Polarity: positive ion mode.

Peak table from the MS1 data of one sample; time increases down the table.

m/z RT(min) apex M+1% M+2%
182.960 10.62 1.5e4 - -
126.971 10.62 1.4e4 - -
241.999 10.62 4.1e3 - -
278.024 10.62 3.9e3 - -
186.956 10.63 1.4e4 - -
61.008 10.63 1.3e4 - -
117.958 10.63 7.1e3 - -
73.532 10.63 5.7e3 - -
136.462 10.63 4.9e3 - -
125.082 10.63 1.5e4 - -
118.065 10.63 1.4e4 - -
197.915 10.63 1.0e4 - -
127.966 10.63 7.9e3 - -
151.036 10.63 6.9e3 - -
243.922 10.63 6.3e3 - -
209.936 10.63 4.9e3 - -
296.863 10.63 4.8e3 - -
204.889 10.63 4.6e3 - -
213.888 10.63 4.0e3 - -
371.836 10.63 3.7e3 - -
229.939 10.63 3.4e3 - -
184.002 10.64 2.3e4 - -
111.985 10.64 2.3e4 - -
133.929 10.64 1.3e4 - -
238.943 10.64 1.1e4 - -
149.082 10.64 7.9e3 - -
237.866 10.64 7.4e3 - -
254.915 10.64 6.8e3 - -
101.950 10.64 6.8e3 - -
266.935 10.64 6.6e3 - -
201.975 10.64 6.2e3 - -
111.983 10.64 2.1e4 - -
272.933 10.64 1.0e4 - -
156.985 10.64 9.2e3 - -
231.907 10.64 8.1e3 - -
279.092 10.64 6.7e3 - -
293.854 10.64 4.5e3 - -
282.910 10.64 4.2e3 - -
294.865 10.64 4.0e3 - -
68.994 10.65 1.3e4 - -
259.892 10.65 5.4e3 - -
262.915 10.65 4.8e3 - -
99.985 10.65 3.6e3 - -
149.956 10.66 1.0e4 - -
98.512 10.66 8.6e3 - -
123.040 10.66 1.7e4 - -
258.887 10.66 1.2e4 - -
217.955 10.66 3.3e3 - -
127.457 10.67 3.3e3 - -
247.894 10.67 2.3e4 - -
82.014 10.68 8.4e3 - -
233.965 10.68 3.5e3 - -
276.895 10.68 9.6e3 - -
132.963 10.68 3.6e3 - -
244.949 10.69 6.1e3 - -
189.961 10.69 5.5e3 - -
167.549 10.69 5.2e3 - -
256.951 10.69 4.4e3 - -
176.971 10.69 9.9e3 - -
297.875 10.69 9.7e3 - -
273.951 10.69 6.0e3 - -
282.903 10.70 4.0e3 - -
216.947 10.70 3.5e3 - -
156.041 10.70 8.1e3 - -
248.897 10.70 6.8e3 - -
279.096 10.70 6.4e3 - -
231.907 10.70 6.2e3 - -
244.946 10.70 6.2e3 - -
56.966 10.70 5.0e3 - -
315.877 10.70 3.9e3 - -
236.939 10.71 1.2e4 - -
126.956 10.71 1.0e4 - -
151.034 10.71 7.3e3 - -
237.907 10.71 6.6e3 - -
89.941 10.71 5.6e3 - -
176.554 10.71 4.2e3 - -
226.952 10.71 3.8e3 - -
168.024 10.72 4.8e3 - -
165.046 10.72 4.5e3 21 -
148.976 10.73 7.4e3 - -
315.880 10.73 3.5e3 - -
338.900 10.73 3.4e3 - -
171.992 10.74 1.8e4 - -
218.151 10.74 4.9e3 - -
102.013 10.74 3.5e3 - -
279.089 10.75 6.7e3 - -
275.892 10.78 8.9e3 - -
129.951 10.78 5.9e3 - -
322.871 10.78 3.3e3 - -
279.092 10.78 7.1e3 20 -
302.928 10.80 7.3e3 - -
218.974 10.83 1.3e4 - -
199.976 10.83 5.1e3 - -
115.978 10.83 6.1e3 - -
276.895 10.84 1.1e4 - -
277.860 10.84 4.2e3 - -
210.936 10.84 3.6e3 - -
248.900 10.84 6.8e3 - -
231.901 10.84 3.6e3 - -
318.898 10.86 9.8e3 - -
247.891 10.86 5.8e3 - -
252.971 10.86 3.5e3 - -
195.960 10.88 5.6e3 - -
261.898 10.88 5.1e3 - -
175.535 10.88 3.6e3 - -
275.888 10.88 4.5e3 - -
202.997 10.88 3.4e3 - -
323.882 10.89 4.3e3 - -
252.968 10.89 3.9e3 - -
157.464 10.90 3.8e3 - -
279.913 10.90 4.0e3 - -
246.861 10.91 4.2e3 - -
166.470 10.92 4.8e3 - -
152.996 10.92 4.7e3 - -
234.946 10.93 7.6e3 - -
129.953 10.93 7.2e3 - -
334.871 10.93 7.1e3 - -
305.898 10.93 3.5e3 - -
111.970 10.93 1.4e4 - -
145.956 10.94 6.0e3 - -
210.936 10.94 3.3e3 - -
307.905 10.94 5.4e3 - -
336.907 10.94 4.3e3 - -
275.885 10.94 3.8e3 - -
276.895 10.95 1.0e4 - -
72.937 10.95 4.1e3 - -
295.881 10.96 4.2e3 - -
305.903 10.96 3.8e3 - -
259.892 10.97 9.6e3 - -
146.980 10.97 5.9e3 - -
287.888 10.99 2.2e4 - -
218.148 10.99 6.7e3 15 -
111.970 10.99 1.3e4 - -
198.938 11.00 1.4e4 - -
131.084 11.00 8.9e3 - -
77.037 11.00 7.8e3 - -
100.110 11.00 7.6e3 - -
200.995 11.01 1.3e4 - -
323.878 11.01 5.1e3 - -
279.913 11.01 3.5e3 - -
142.968 11.02 1.4e4 - -
193.929 11.02 3.6e3 - -
277.860 11.07 4.5e3 - -
176.970 11.08 4.5e3 - -
260.922 11.08 5.1e3 - -
218.151 11.09 8.4e3 - -
184.986 11.09 3.5e3 - -
142.973 11.09 1.2e4 - -
165.049 11.09 3.9e3 - -
279.907 11.09 3.3e3 - -
218.974 11.10 7.1e3 - -
305.900 11.11 5.6e3 - -
248.900 11.12 5.3e3 - -
247.891 11.14 4.8e3 - -
355.040 11.15 4.3e3 - -
247.894 11.18 4.2e3 - -
259.895 11.19 5.7e3 - -
146.974 11.20 3.5e3 - -
219.899 11.22 5.5e3 - -
247.894 11.23 4.0e3 - -
172.957 11.24 8.6e3 - -
261.898 11.24 3.7e3 - -
260.922 11.26 4.2e3 - -
232.930 11.26 4.2e3 - -
219.896 11.27 5.1e3 - -
142.973 11.27 1.2e4 - -
276.899 11.27 4.5e3 - -
279.910 11.29 3.7e3 - -
273.951 11.29 1.3e4 - -
219.899 11.29 4.9e3 - -
129.951 11.29 3.9e3 - -
259.895 11.30 3.7e3 - -
220.023 11.30 3.7e3 - -
220.026 11.31 3.6e3 - -
237.074 11.31 3.3e3 - -
279.903 11.34 3.6e3 - -
218.977 11.34 5.1e3 - -
259.892 11.34 3.4e3 - -
260.925 11.35 3.8e3 - -
248.900 11.36 3.9e3 - -
237.074 11.36 3.6e3 - -
272.933 11.36 3.6e3 - -
220.166 11.37 4.4e3 15 -
247.891 11.37 4.3e3 - -
130.015 11.38 3.3e3 - -
257.979 11.38 4.1e3 - -
260.922 11.39 3.9e3 - -
257.975 11.41 4.4e3 - -
232.927 11.41 4.6e3 - -
220.023 11.42 4.4e3 - -
130.016 11.42 3.7e3 - -
231.907 11.42 3.7e3 - -
146.978 11.42 3.6e3 - -
126.989 11.43 4.0e3 - -
220.026 11.45 4.0e3 - -
260.922 11.45 3.8e3 - -
220.020 11.48 3.9e3 - -
126.991 11.49 4.1e3 - -
77.037 11.50 1.7e4 - -
198.939 11.50 1.5e4 - -
188.919 11.50 1.3e4 - -
100.111 11.50 1.2e4 - -
258.889 11.50 6.1e3 - -
229.139 11.50 4.3e3 - -
218.974 11.51 4.9e3 - -
307.907 11.51 3.8e3 - -
247.891 11.51 4.0e3 - -
130.015 11.52 3.6e3 - -
257.979 11.54 4.5e3 - -
145.004 11.60 3.4e3 - -
176.970 11.61 3.5e3 - -
272.933 11.62 4.0e3 - -
176.554 11.63 3.4e3 - -
126.994 11.67 3.7e3 - -
237.074 11.68 4.1e3 - -
219.899 11.70 4.6e3 - -
272.933 11.71 4.0e3 - -
171.989 11.72 3.7e3 - -
260.922 11.72 3.3e3 - -
273.951 11.74 1.3e4 - -
279.910 11.74 3.4e3 - -
126.991 11.75 3.9e3 - -
145.003 11.75 3.5e3 - -
220.020 11.76 4.6e3 - -
232.927 11.79 5.3e3 - -
126.994 11.80 3.8e3 - -
247.891 11.80 3.3e3 - -
218.974 11.81 4.4e3 - -
219.899 11.81 4.1e3 - -
239.966 11.82 3.3e3 - -
273.951 11.83 1.2e4 - -
176.557 11.84 3.3e3 - -
273.955 11.86 1.3e4 - -
232.927 11.86 5.7e3 - -
272.933 11.86 4.1e3 - -
279.910 11.87 3.4e3 - -
218.974 11.88 3.7e3 - -
195.963 11.89 4.8e3 - -
112.977 11.92 4.0e3 - -
307.905 11.93 3.7e3 - -
279.089 11.95 4.9e3 - -
195.958 11.96 4.3e3 - -
145.005 11.97 3.8e3 - -
